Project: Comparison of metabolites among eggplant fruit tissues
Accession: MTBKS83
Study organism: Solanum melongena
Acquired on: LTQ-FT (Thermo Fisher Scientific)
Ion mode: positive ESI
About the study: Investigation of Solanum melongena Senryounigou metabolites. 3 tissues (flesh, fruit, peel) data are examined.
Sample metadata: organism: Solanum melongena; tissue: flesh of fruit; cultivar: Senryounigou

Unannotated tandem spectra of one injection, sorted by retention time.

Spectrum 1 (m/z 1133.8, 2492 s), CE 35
[665.3,23] [1043.6,44] [1101.4,999] [1102.5,519]

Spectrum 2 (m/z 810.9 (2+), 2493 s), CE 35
[666.1,335] [680.1,999] [681.1,180] [722.7,228] [736.4,880] [737.1,939] [788.2,203] [793.2,108] [1065.6,136] [1066.5,98] [1164.5,251] [1165.6,200] [1221.6,145] [1222.6,110]

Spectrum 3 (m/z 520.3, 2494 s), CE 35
[184.1,999] [185.2,47] [502.4,462] [503.5,168]

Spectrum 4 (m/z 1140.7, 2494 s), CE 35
[914.5,24] [1010.6,36] [1011.6,24] [1053.6,25] [1081.7,999] [1082.7,556] [1083.7,171] [1084.6,69] [1111.7,21] [1121.7,355] [1122.7,230] [1123.7,88] [1124.7,30]

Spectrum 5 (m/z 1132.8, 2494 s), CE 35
[665.3,24] [1043.8,23] [1083.9,22] [1101.5,999] [1102.5,58]

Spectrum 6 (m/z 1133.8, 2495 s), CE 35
[665.4,28] [1043.5,27] [1101.5,999] [1102.5,429]

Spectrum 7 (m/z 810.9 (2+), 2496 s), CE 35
[666.0,292] [680.1,999] [681.0,141] [722.6,224] [727.8,88] [736.4,899] [737.1,816] [788.1,347] [793.9,101] [1065.6,163] [1164.7,283] [1165.6,134] [1221.6,117] [1222.6,82]

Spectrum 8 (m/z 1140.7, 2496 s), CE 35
[1010.6,65] [1011.6,25] [1053.7,52] [1054.6,22] [1081.6,999] [1082.6,520] [1083.7,223] [1084.7,61] [1111.5,25] [1121.7,452] [1122.6,235] [1123.7,76] [1124.8,24]

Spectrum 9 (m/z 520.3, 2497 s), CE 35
[184.1,999] [185.1,39] [502.3,462] [503.4,130]

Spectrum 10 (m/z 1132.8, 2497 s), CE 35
[665.3,43] [892.4,24] [1043.6,53] [1101.5,999] [1102.5,66]

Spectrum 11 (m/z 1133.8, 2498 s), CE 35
[666.5,21] [1101.5,999] [1102.5,482]

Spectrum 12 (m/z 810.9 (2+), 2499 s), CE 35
[666.1,182] [679.8,312] [680.6,298] [722.7,146] [727.7,61] [736.6,999] [737.6,185] [788.1,172] [793.2,70] [794.1,53] [1065.5,85] [1164.6,172] [1165.6,110] [1221.7,83]

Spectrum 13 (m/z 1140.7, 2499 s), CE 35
[1010.6,41] [1011.5,32] [1053.7,31] [1081.6,999] [1082.7,545] [1083.7,202] [1084.6,77] [1111.6,33] [1121.7,406] [1122.7,266] [1123.7,134] [1124.7,28]

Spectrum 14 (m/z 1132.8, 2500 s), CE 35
[1043.4,48] [1101.5,999] [1102.6,33]

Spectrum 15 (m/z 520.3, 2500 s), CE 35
[184.1,999] [185.1,34] [502.4,504] [503.4,152]

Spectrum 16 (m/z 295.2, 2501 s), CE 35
[277.2,999]

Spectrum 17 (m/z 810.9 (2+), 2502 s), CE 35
[665.9,165] [666.6,143] [679.8,309] [680.6,397] [723.1,107] [727.6,65] [736.6,999] [737.6,203] [788.2,201] [793.7,89] [1065.5,82] [1164.6,197] [1165.7,106] [1221.6,78]

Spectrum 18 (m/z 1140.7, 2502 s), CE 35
[1010.7,46] [1011.6,26] [1053.7,35] [1081.1,55] [1081.7,999] [1082.7,515] [1083.6,236] [1084.6,69] [1111.7,29] [1112.6,24] [1121.7,409] [1122.7,239] [1123.7,99] [1124.6,24]

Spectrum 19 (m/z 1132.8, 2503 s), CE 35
[665.5,37] [1043.6,54] [1101.5,999] [1102.5,60]

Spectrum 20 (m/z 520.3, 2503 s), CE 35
[184.1,999] [185.2,51] [502.4,499] [503.5,122]

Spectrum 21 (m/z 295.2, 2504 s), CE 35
[171.2,22] [277.3,999] [278.3,78]

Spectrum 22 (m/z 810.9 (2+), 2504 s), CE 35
[666.1,222] [680.1,569] [681.0,107] [722.4,85] [723.1,75] [736.6,999] [737.6,265] [788.2,150] [789.1,66] [1065.5,105] [1164.6,215] [1165.6,85] [1221.6,96] [1222.6,62]

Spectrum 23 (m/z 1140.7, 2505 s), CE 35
[1010.7,42] [1011.7,29] [1053.6,36] [1081.7,999] [1082.6,573] [1083.7,217] [1084.8,67] [1111.7,39] [1121.7,402] [1122.7,229] [1123.7,94] [1124.7,31]

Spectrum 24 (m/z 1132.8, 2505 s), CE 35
[665.2,34] [1043.5,31] [1101.5,999] [1102.5,36]

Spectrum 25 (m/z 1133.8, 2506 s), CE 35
[1043.3,37] [1044.5,31] [1084.2,28] [1101.4,999] [1102.4,559]

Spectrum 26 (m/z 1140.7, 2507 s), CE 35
[914.5,27] [1010.5,61] [1011.7,23] [1053.6,25] [1054.6,29] [1081.6,999] [1082.7,615] [1083.7,219] [1084.7,74] [1111.7,28] [1121.7,373] [1122.7,222] [1123.7,97] [1124.7,30]

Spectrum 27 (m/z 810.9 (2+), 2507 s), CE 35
[666.0,188] [680.1,633] [680.9,95] [722.6,199] [723.5,72] [736.6,999] [737.6,220] [788.2,141] [793.2,104] [1065.5,82] [1164.6,201] [1165.6,120] [1221.6,116] [1222.7,63]

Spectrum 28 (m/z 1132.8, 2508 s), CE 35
[665.3,23] [1043.6,48] [1101.5,999] [1102.6,66]

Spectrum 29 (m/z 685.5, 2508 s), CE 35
[317.3,79] [318.2,21] [333.5,21] [429.4,20] [545.5,35] [573.5,999] [574.5,35] [667.3,20]

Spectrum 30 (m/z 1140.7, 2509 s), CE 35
[1010.6,40] [1011.6,30] [1053.8,37] [1054.7,23] [1081.7,999] [1082.7,521] [1083.7,187] [1084.7,67] [1111.8,33] [1121.6,376] [1122.7,204] [1123.6,90]
